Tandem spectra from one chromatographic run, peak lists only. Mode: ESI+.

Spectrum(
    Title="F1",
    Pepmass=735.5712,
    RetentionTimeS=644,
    peaks={123.0417: 1, 142.9395: 2, 168.9746: 1, 184.1282: 1, 191.1787: 2, 216.9745: 1, 233.0678: 1, 233.0926: 2, 254.1347: 1, 303.1604: 1, 307.2450: 1, 311.2712: 1, 351.2158: 1, 382.1864: 1, 423.3408: 1, 460.7903: 1, 477.3429: 1, 479.3390: 1, 481.3558: 2, 500.0255: 1, 507.3670: 1, 557.4333: 1, 591.5105: 1, 629.4327: 1, 646.9832: 1, 663.5439: 1, 668.5068: 2, 694.5627: 1, 713.4193: 1, 720.4025: 1, 731.4370: 1, 732.5054: 1, 733.5035: 1, 733.5470: 3, 733.6321: 2, 735.5739: 100}
)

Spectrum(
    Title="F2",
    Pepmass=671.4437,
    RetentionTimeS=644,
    peaks={111.0831: 7, 197.0180: 6, 205.1211: 5, 223.0407: 9, 233.0787: 11, 248.2387: 8, 258.1690: 6, 265.1252: 6, 275.0149: 8, 280.2038: 7, 283.2595: 7, 283.2823: 6, 304.1483: 6, 309.2755: 16, 319.1226: 6, 325.1639: 7, 329.1835: 6, 353.2582: 5, 355.3430: 5, 373.2720: 8, 487.3010: 5, 562.2651: 7, 567.3892: 6, 591.3800: 100, 592.3939: 32, 593.3804: 10, 603.4847: 7, 604.5065: 16, 630.4637: 6, 631.4687: 11, 635.4597: 6, 667.5449: 13, 668.4819: 7, 668.5505: 39, 669.5595: 8, 671.4526: 22}
)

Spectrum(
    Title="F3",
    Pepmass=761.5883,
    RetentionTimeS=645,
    peaks={111.1179: 2, 142.9397: 12, 176.0248: 2, 176.9761: 2, 179.1066: 2, 187.0378: 2, 187.1096: 2, 199.1236: 2, 203.1799: 2, 204.9805: 2, 248.0771: 2, 254.0836: 2, 267.2252: 2, 269.2445: 2, 283.2628: 2, 287.1051: 3, 309.2772: 5, 310.2991: 2, 311.2924: 3, 373.0197: 2, 388.1896: 2, 431.3488: 2, 473.2947: 2, 511.3991: 3, 539.4595: 2, 575.5052: 2, 617.5148: 2, 629.4518: 2, 645.5323: 2, 658.9437: 2, 677.5815: 2, 732.5148: 2, 757.5983: 2, 758.6119: 3, 759.5831: 2, 761.5873: 100}
)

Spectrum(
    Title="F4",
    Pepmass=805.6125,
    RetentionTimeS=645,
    peaks={95.0859: 10, 134.1087: 3, 142.9388: 3, 184.0764: 4, 203.1812: 4, 223.0316: 5, 250.1138: 4, 283.2676: 11, 284.2605: 7, 297.0903: 4, 297.2730: 6, 299.0616: 3, 299.1044: 4, 309.2786: 6, 383.3506: 4, 387.1983: 3, 393.2150: 4, 427.0941: 3, 433.0070: 3, 438.3180: 4, 465.3034: 4, 482.2470: 3, 515.2749: 5, 551.4854: 5, 567.3707: 5, 604.0720: 4, 630.4561: 3, 687.3093: 3, 763.3939: 3, 767.9332: 4, 802.6035: 4, 803.5961: 4, 805.6161: 100}
)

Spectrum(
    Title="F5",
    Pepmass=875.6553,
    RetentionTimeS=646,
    peaks={99.0465: 8, 142.9398: 6, 161.1128: 4, 177.0919: 4, 179.1392: 5, 188.1491: 5, 199.1294: 3, 201.1041: 4, 203.1786: 11, 215.1286: 4, 251.1029: 3, 269.2447: 5, 270.8986: 5, 283.2581: 4, 285.2224: 4, 294.9981: 4, 305.2494: 4, 307.2580: 9, 309.2768: 20, 310.2827: 12, 349.1805: 6, 382.1248: 4, 412.1282: 5, 416.1988: 6, 481.1552: 4, 542.4775: 5, 701.4938: 4, 702.2214: 4, 749.0084: 3, 827.5939: 4, 831.7224: 4, 837.6462: 4, 872.6170: 5, 875.6576: 100}
)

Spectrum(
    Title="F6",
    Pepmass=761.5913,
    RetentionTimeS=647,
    peaks={119.0811: 3, 142.9354: 13, 144.9363: 2, 161.1247: 2, 195.0973: 2, 199.1195: 2, 211.0897: 2, 219.2063: 2, 222.1711: 2, 223.0789: 2, 226.9456: 2, 239.2444: 2, 241.0855: 2, 281.2451: 2, 283.2617: 12, 284.2653: 2, 285.2820: 3, 286.2534: 2, 293.2116: 2, 298.2709: 3, 309.1648: 2, 309.2844: 3, 328.3167: 2, 336.2176: 2, 339.2976: 2, 415.2897: 2, 481.3650: 2, 485.2809: 3, 591.4904: 2, 645.5377: 5, 646.5556: 2, 699.4633: 3, 757.6100: 6, 758.6208: 4, 759.6097: 5, 761.5919: 100}
)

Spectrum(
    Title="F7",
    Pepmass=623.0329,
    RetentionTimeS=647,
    peaks={174.9890: 6, 182.9731: 6, 184.9693: 6, 201.9980: 6, 204.9736: 7, 212.1039: 8, 248.9203: 9, 248.9758: 6, 249.1182: 5, 269.9387: 7, 274.9316: 12, 285.9453: 7, 290.9290: 13, 291.9464: 11, 305.1268: 7, 309.2797: 12, 310.2798: 7, 310.9961: 6, 312.9981: 6, 328.0139: 7, 351.9682: 6, 353.9601: 10, 393.9695: 34, 395.9647: 11, 413.9815: 18, 415.9733: 18, 455.9898: 18, 475.9968: 9, 477.9893: 40, 478.9867: 7, 540.0066: 92, 540.9982: 7, 542.0228: 7, 558.0189: 17, 621.5026: 6, 623.0296: 100}
)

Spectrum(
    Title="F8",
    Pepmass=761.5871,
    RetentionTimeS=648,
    peaks={119.0824: 2, 133.9688: 3, 142.9384: 7, 143.0861: 3, 143.9338: 3, 149.0607: 4, 158.9598: 3, 162.0130: 2, 173.1352: 3, 174.9536: 3, 193.1427: 3, 223.0741: 3, 244.2204: 3, 253.2140: 3, 266.1222: 2, 269.2491: 6, 270.2605: 3, 283.2615: 9, 297.2834: 4, 299.2344: 2, 309.2872: 3, 313.1935: 3, 351.2392: 3, 394.2355: 3, 565.5415: 2, 591.4896: 4, 592.5010: 9, 645.5244: 6, 694.1639: 3, 702.4610: 3, 726.4681: 4, 728.4987: 2, 729.5104: 2, 757.6044: 3, 759.5769: 3, 761.5869: 100}
)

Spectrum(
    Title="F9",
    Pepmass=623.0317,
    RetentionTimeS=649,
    peaks={108.0634: 7, 123.1191: 7, 161.1330: 6, 183.9861: 7, 229.9328: 8, 254.9349: 7, 262.2489: 14, 262.2724: 7, 267.9375: 12, 268.9805: 9, 269.9350: 7, 280.2588: 7, 284.2601: 8, 287.9440: 8, 290.0117: 7, 309.9512: 10, 312.9344: 8, 331.9539: 21, 333.9505: 11, 351.9579: 23, 353.9514: 11, 371.9709: 13, 393.9655: 14, 413.9693: 14, 415.9686: 16, 455.9873: 26, 456.9865: 8, 457.9899: 8, 475.9959: 17, 477.9897: 12, 496.0301: 8, 534.5395: 7, 540.0048: 42, 541.0009: 10, 558.0155: 42, 623.0339: 100}
)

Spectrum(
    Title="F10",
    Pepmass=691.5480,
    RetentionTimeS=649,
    peaks={109.0998: 2, 160.0466: 2, 169.0858: 2, 173.1330: 2, 174.1421: 1, 175.1006: 1, 179.0669: 1, 185.1257: 1, 186.0892: 1, 189.1667: 1, 199.0884: 1, 201.1661: 1, 218.1975: 1, 238.0912: 1, 251.1071: 2, 271.1123: 1, 279.0781: 1, 283.2597: 1, 295.2668: 1, 303.1739: 1, 309.2783: 2, 310.2824: 2, 369.3053: 2, 376.2297: 1, 391.2174: 1, 400.3246: 1, 423.3762: 1, 425.0103: 1, 436.2602: 1, 612.2921: 1, 661.4566: 1, 688.5340: 2, 689.4266: 1, 689.5133: 1, 689.5957: 3, 691.5474: 100}
)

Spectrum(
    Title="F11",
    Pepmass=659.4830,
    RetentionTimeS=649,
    peaks={109.0953: 5, 111.0977: 6, 119.0820: 7, 121.0952: 4, 135.1168: 12, 170.1501: 5, 171.0835: 4, 173.0569: 4, 177.1590: 4, 191.1803: 6, 199.1196: 4, 213.0857: 5, 239.1121: 4, 249.0938: 4, 257.1357: 4, 283.2577: 6, 287.1975: 5, 291.1412: 5, 302.2731: 4, 303.1219: 5, 309.1397: 5, 314.1960: 5, 341.3045: 4, 350.2552: 5, 364.2872: 5, 365.2903: 5, 370.3066: 4, 471.1955: 6, 591.3799: 4, 591.4953: 100, 592.4956: 43, 593.4986: 11, 594.5054: 6, 597.4594: 5, 657.4520: 8, 657.5408: 8}
)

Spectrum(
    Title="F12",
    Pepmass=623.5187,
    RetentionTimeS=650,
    peaks={106.0474: 2, 131.0624: 3, 204.9679: 3, 218.0615: 2, 222.9603: 2, 225.9369: 2, 269.9368: 6, 274.9234: 3, 285.9431: 4, 288.9319: 2, 289.9510: 3, 292.0001: 4, 309.9533: 3, 332.9386: 3, 332.9916: 3, 333.9586: 3, 338.9411: 2, 351.9546: 2, 352.9390: 2, 353.9553: 2, 373.9677: 4, 393.9670: 8, 407.1596: 3, 413.9797: 6, 415.9799: 5, 416.9477: 3, 447.9962: 2, 455.9864: 4, 475.9987: 5, 477.0031: 3, 477.9933: 15, 493.9995: 3, 540.0021: 22, 541.0116: 7, 558.0164: 4, 623.5231: 100}
)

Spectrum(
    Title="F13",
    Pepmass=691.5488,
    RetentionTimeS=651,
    peaks={123.1203: 4, 133.0972: 6, 138.0946: 5, 157.1240: 4, 161.1307: 5, 163.1471: 6, 175.1485: 6, 176.9933: 6, 182.1023: 6, 187.0750: 64, 187.1506: 5, 188.0795: 5, 189.1651: 7, 191.1818: 7, 196.0927: 5, 203.1221: 6, 204.1076: 4, 225.0836: 7, 227.1054: 11, 271.2343: 9, 281.2427: 5, 300.0335: 5, 305.1874: 4, 307.1472: 5, 309.2857: 5, 333.1889: 5, 376.2428: 7, 401.1544: 5, 417.2304: 4, 423.3562: 5, 437.3362: 6, 521.3372: 5, 649.5220: 5, 688.5666: 4, 689.4586: 7, 691.5437: 100}
)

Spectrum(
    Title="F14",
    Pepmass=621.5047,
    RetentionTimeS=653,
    peaks={103.0049: 3, 121.0968: 3, 125.9951: 3, 200.1736: 3, 211.0923: 6, 214.9971: 2, 245.9334: 3, 247.9884: 4, 270.9850: 2, 281.1607: 2, 285.9513: 4, 289.9466: 4, 290.9274: 4, 309.9529: 3, 329.9516: 3, 331.9510: 5, 349.9677: 2, 351.9635: 4, 354.9437: 3, 370.9496: 2, 375.9690: 2, 393.9767: 12, 395.9583: 2, 413.9720: 7, 415.9721: 3, 455.9860: 11, 457.9801: 3, 475.9921: 8, 477.9931: 17, 478.9671: 3, 496.0136: 4, 538.0195: 3, 540.0056: 31, 541.0094: 3, 558.0160: 15, 621.5044: 100}
)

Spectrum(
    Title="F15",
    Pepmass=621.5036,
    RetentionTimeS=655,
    peaks={125.0904: 3, 127.9842: 4, 132.9958: 3, 204.9716: 4, 211.0939: 18, 250.1194: 3, 267.9341: 3, 269.9345: 3, 287.9508: 4, 289.9517: 3, 290.9189: 4, 291.1473: 3, 292.9093: 3, 329.9581: 5, 331.9505: 5, 332.9449: 3, 333.9458: 4, 351.9627: 6, 373.9679: 3, 393.9713: 9, 413.9802: 8, 414.9643: 3, 415.9836: 7, 416.9417: 3, 455.9944: 13, 457.9737: 5, 475.9935: 6, 477.9900: 8, 478.9826: 6, 494.0080: 3, 540.0084: 44, 541.0093: 5, 558.0107: 15, 619.3785: 3, 619.5438: 3, 621.5038: 100}
)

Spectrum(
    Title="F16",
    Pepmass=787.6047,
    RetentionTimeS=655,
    peaks={139.0773: 2, 153.1234: 2, 159.1178: 2, 164.0838: 3, 199.1411: 2, 211.0903: 2, 213.0777: 2, 218.1954: 2, 251.1177: 3, 269.2425: 2, 290.1562: 2, 310.2882: 3, 311.2729: 4, 351.3348: 2, 373.1679: 2, 375.2401: 2, 397.3871: 2, 481.2829: 2, 532.3798: 2, 569.3027: 2, 571.4579: 2, 575.5097: 2, 598.4893: 2, 645.5433: 5, 646.5363: 4, 649.4719: 2, 659.5097: 2, 660.5757: 3, 704.5073: 2, 716.5513: 2, 718.5767: 2, 784.6252: 2, 785.5772: 2, 785.7833: 2, 787.6080: 100}
)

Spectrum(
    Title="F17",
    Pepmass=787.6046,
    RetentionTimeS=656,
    peaks={170.9590: 5, 194.1935: 5, 200.9549: 5, 211.0929: 4, 237.0107: 4, 245.2277: 5, 251.1616: 5, 251.2180: 5, 264.1812: 4, 269.2498: 5, 283.2740: 5, 286.1316: 5, 309.2797: 7, 310.2821: 8, 319.0479: 4, 326.2217: 5, 331.1657: 7, 407.3503: 4, 457.3334: 5, 485.2691: 5, 496.3716: 4, 584.4671: 6, 595.4534: 4, 599.5026: 6, 645.5538: 19, 645.6709: 4, 646.5416: 4, 661.5324: 5, 663.5683: 4, 715.0142: 4, 720.6064: 7, 737.0200: 4, 785.1488: 5, 785.5752: 9, 785.6158: 10, 787.6051: 100}
)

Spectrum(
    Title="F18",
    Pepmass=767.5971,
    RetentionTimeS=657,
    peaks={95.0817: 3, 97.0990: 4, 125.0656: 4, 133.0868: 3, 142.9365: 43, 143.0834: 4, 163.1484: 5, 187.0719: 4, 199.1343: 5, 205.0417: 4, 205.0740: 4, 239.1010: 5, 239.1295: 4, 283.2552: 3, 286.1112: 3, 298.2907: 4, 301.1149: 3, 310.2806: 4, 323.2536: 3, 359.1971: 3, 471.2561: 4, 481.2180: 4, 481.3438: 5, 483.2873: 4, 483.3642: 4, 516.2916: 4, 632.5488: 5, 643.4856: 4, 645.5429: 10, 646.5562: 5, 665.4260: 5, 763.4904: 5, 764.5848: 10, 765.4885: 8, 765.6185: 16, 767.6007: 100}
)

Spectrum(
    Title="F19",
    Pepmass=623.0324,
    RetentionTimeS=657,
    peaks={123.9937: 13, 141.0059: 11, 165.1664: 11, 186.9565: 13, 191.0005: 12, 217.1979: 11, 224.9612: 10, 255.0717: 12, 257.2242: 10, 266.9342: 17, 268.9222: 17, 274.9300: 12, 302.1031: 14, 307.0706: 13, 331.9559: 32, 351.9592: 16, 352.9547: 11, 353.9474: 12, 374.9905: 10, 393.9699: 34, 398.9634: 11, 413.9825: 20, 415.9664: 16, 416.9525: 13, 455.9934: 27, 457.9769: 25, 475.9851: 33, 477.9825: 37, 478.0435: 12, 540.0118: 85, 541.0017: 27, 558.0270: 57, 619.5193: 13, 620.4632: 12, 621.5107: 54, 623.0391: 100}
)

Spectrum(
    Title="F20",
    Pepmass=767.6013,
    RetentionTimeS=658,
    peaks={124.1183: 6, 135.1169: 7, 139.1062: 7, 142.9369: 44, 173.0493: 9, 179.0665: 7, 187.0380: 6, 191.1817: 7, 205.2015: 8, 213.0733: 9, 227.0636: 6, 241.0938: 7, 242.1930: 6, 253.0866: 6, 287.0934: 6, 310.2797: 15, 319.0232: 8, 327.2415: 6, 353.2075: 6, 368.2174: 6, 439.2954: 6, 484.2234: 6, 495.3459: 6, 507.2679: 8, 573.3635: 7, 645.5525: 13, 646.5467: 8, 647.5482: 8, 691.4884: 7, 702.6315: 6, 716.5441: 6, 763.5952: 14, 764.6165: 16, 765.5032: 20, 765.6227: 15, 767.6039: 100}
)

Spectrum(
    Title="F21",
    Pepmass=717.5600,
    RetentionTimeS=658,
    peaks={147.1183: 5, 166.0909: 4, 177.1159: 6, 188.0154: 4, 195.1317: 6, 207.1358: 4, 209.0711: 5, 246.1232: 5, 256.2358: 4, 263.0706: 7, 266.0871: 4, 283.2671: 8, 287.0128: 4, 295.1046: 5, 295.2204: 7, 297.2781: 4, 309.1219: 4, 309.2800: 8, 310.2856: 7, 311.2932: 6, 327.2286: 17, 407.1971: 4, 436.3221: 4, 447.2919: 4, 451.3193: 4, 463.3011: 7, 464.3050: 8, 521.3593: 4, 533.3120: 5, 551.4983: 9, 574.4675: 5, 583.4692: 13, 593.3273: 8, 637.4387: 5, 715.5487: 5, 717.5618: 100}
)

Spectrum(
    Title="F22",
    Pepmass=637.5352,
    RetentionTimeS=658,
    peaks={110.0631: 6, 162.0100: 5, 169.0734: 5, 215.1818: 9, 277.2067: 6, 282.2682: 6, 308.3007: 6, 349.2969: 4, 351.2357: 5, 364.3528: 5, 370.2761: 12, 371.2923: 5, 409.2539: 7, 538.2925: 5, 595.0413: 5, 599.5673: 5, 627.4196: 5, 634.5641: 5, 635.5215: 14, 637.5382: 100}
)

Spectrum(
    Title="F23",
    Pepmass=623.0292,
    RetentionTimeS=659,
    peaks={114.0919: 9, 125.9938: 6, 150.1004: 7, 186.9646: 9, 187.9469: 6, 204.9753: 10, 225.0310: 7, 226.1217: 6, 245.9263: 7, 247.9285: 14, 248.9880: 7, 268.9856: 9, 285.9502: 11, 289.9387: 9, 329.9590: 8, 331.9559: 10, 351.9599: 10, 353.9583: 11, 354.9359: 7, 373.2597: 6, 373.9658: 11, 393.9725: 29, 395.9650: 8, 412.9681: 6, 413.9961: 12, 455.9882: 22, 475.9913: 24, 477.9902: 32, 496.0128: 10, 540.0021: 100, 541.0107: 13, 558.0181: 14, 619.5287: 7, 620.5286: 12, 621.5059: 8, 623.0339: 79}
)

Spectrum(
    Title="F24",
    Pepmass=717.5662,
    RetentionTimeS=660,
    peaks={123.0832: 7, 123.1180: 6, 133.0583: 5, 191.1799: 5, 201.1757: 5, 207.2123: 5, 233.1476: 6, 241.2224: 5, 247.2359: 7, 263.1718: 5, 269.0680: 5, 269.2522: 7, 284.2635: 6, 294.1790: 5, 295.2260: 5, 301.2046: 7, 309.2769: 10, 311.2977: 7, 312.3219: 4, 321.2346: 6, 327.2218: 5, 437.3285: 4, 441.3240: 6, 463.2878: 6, 479.3548: 5, 551.5093: 5, 580.4653: 4, 592.3972: 9, 594.4058: 5, 603.4926: 5, 637.4291: 12, 638.4186: 16, 715.4550: 6, 715.5340: 6, 715.5733: 4, 717.5629: 100}
)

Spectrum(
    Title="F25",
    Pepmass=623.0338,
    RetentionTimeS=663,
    peaks={186.9597: 7, 204.9715: 7, 212.9111: 7, 224.9566: 7, 227.2023: 6, 245.9417: 6, 246.9112: 7, 266.9167: 7, 266.9868: 6, 268.9253: 7, 274.9340: 10, 287.9455: 11, 290.9300: 8, 294.2637: 7, 331.9513: 24, 332.9644: 8, 354.9436: 8, 393.9719: 33, 394.9772: 7, 395.9699: 9, 413.9823: 16, 415.9716: 18, 455.9840: 10, 457.9752: 9, 458.9778: 7, 475.9948: 34, 477.9887: 14, 494.0113: 7, 520.0103: 7, 540.0057: 100, 541.0060: 17, 558.0177: 38, 559.0193: 9, 619.4100: 10, 621.4213: 7, 623.0330: 79}
)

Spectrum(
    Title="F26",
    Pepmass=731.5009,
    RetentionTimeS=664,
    peaks={136.1206: 5, 161.0163: 5, 197.0180: 9, 226.0627: 4, 238.0625: 4, 240.0596: 4, 244.1151: 4, 265.0761: 5, 277.0852: 12, 278.0893: 5, 279.0979: 4, 290.1846: 5, 291.1015: 26, 303.1390: 4, 341.2086: 4, 383.1735: 4, 387.3905: 4, 431.3252: 4, 479.3329: 4, 498.4273: 4, 545.3567: 5, 563.4686: 5, 606.3770: 4, 665.4451: 4, 669.4470: 6, 671.4532: 13, 672.4545: 6, 686.4604: 7, 687.4716: 5, 700.4775: 24, 701.4902: 100, 702.4905: 44, 703.4955: 10, 728.6159: 5, 729.4775: 4, 731.5052: 47}
)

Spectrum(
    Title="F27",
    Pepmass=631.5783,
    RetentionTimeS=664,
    peaks={131.0864: 4, 216.0941: 4, 241.0385: 4, 283.2687: 3, 297.2812: 3, 312.2709: 3, 333.0826: 4, 374.2171: 3, 398.8188: 4, 424.7724: 3, 547.4581: 4, 628.5039: 3, 629.4149: 5, 629.5445: 3, 629.5797: 6, 631.5770: 100}
)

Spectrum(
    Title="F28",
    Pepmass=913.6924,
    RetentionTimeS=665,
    peaks={117.0913: 3, 163.1089: 2, 171.0784: 2, 199.1294: 2, 213.0057: 1, 226.0428: 2, 233.1699: 1, 283.2600: 15, 284.2670: 14, 285.2687: 1, 309.2840: 2, 310.2831: 3, 343.1689: 1, 355.0760: 3, 398.2797: 2, 440.3376: 2, 457.9369: 1, 466.0924: 2, 657.4665: 1, 715.5364: 2, 716.5189: 1, 913.6938: 100}
)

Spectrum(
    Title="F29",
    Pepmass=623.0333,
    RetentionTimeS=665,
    peaks={174.1384: 6, 185.0857: 9, 200.1104: 5, 203.0172: 6, 204.0276: 6, 243.1002: 5, 247.9268: 14, 248.9790: 9, 269.9341: 6, 273.1549: 6, 283.2636: 6, 287.9546: 8, 289.9427: 7, 292.9229: 14, 311.9513: 13, 312.3069: 5, 331.9521: 13, 333.9546: 10, 353.9597: 6, 373.9682: 13, 393.9680: 22, 395.9678: 8, 413.9898: 17, 415.9757: 13, 455.9888: 8, 475.9951: 16, 477.9932: 23, 494.0046: 6, 540.0062: 100, 541.0025: 10, 558.0143: 23, 619.5278: 8, 620.4449: 6, 620.5196: 10, 621.4223: 8, 623.0341: 71}
)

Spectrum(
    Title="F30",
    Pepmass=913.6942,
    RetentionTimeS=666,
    peaks={110.1099: 3, 145.0623: 3, 185.8824: 2, 190.0522: 2, 227.1942: 2, 231.1151: 3, 242.8869: 2, 251.0937: 2, 281.2440: 2, 283.1761: 2, 283.2612: 12, 284.2701: 12, 285.2720: 3, 300.0793: 2, 307.2560: 2, 317.0111: 2, 357.0767: 2, 395.0233: 3, 443.2184: 2, 461.2281: 2, 487.2503: 2, 499.3477: 2, 791.6529: 2, 910.5900: 2, 913.6960: 100}
)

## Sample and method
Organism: Actinomycetes
Dataset: T ISH SEVEN STRAIN MODELLING
MassIVE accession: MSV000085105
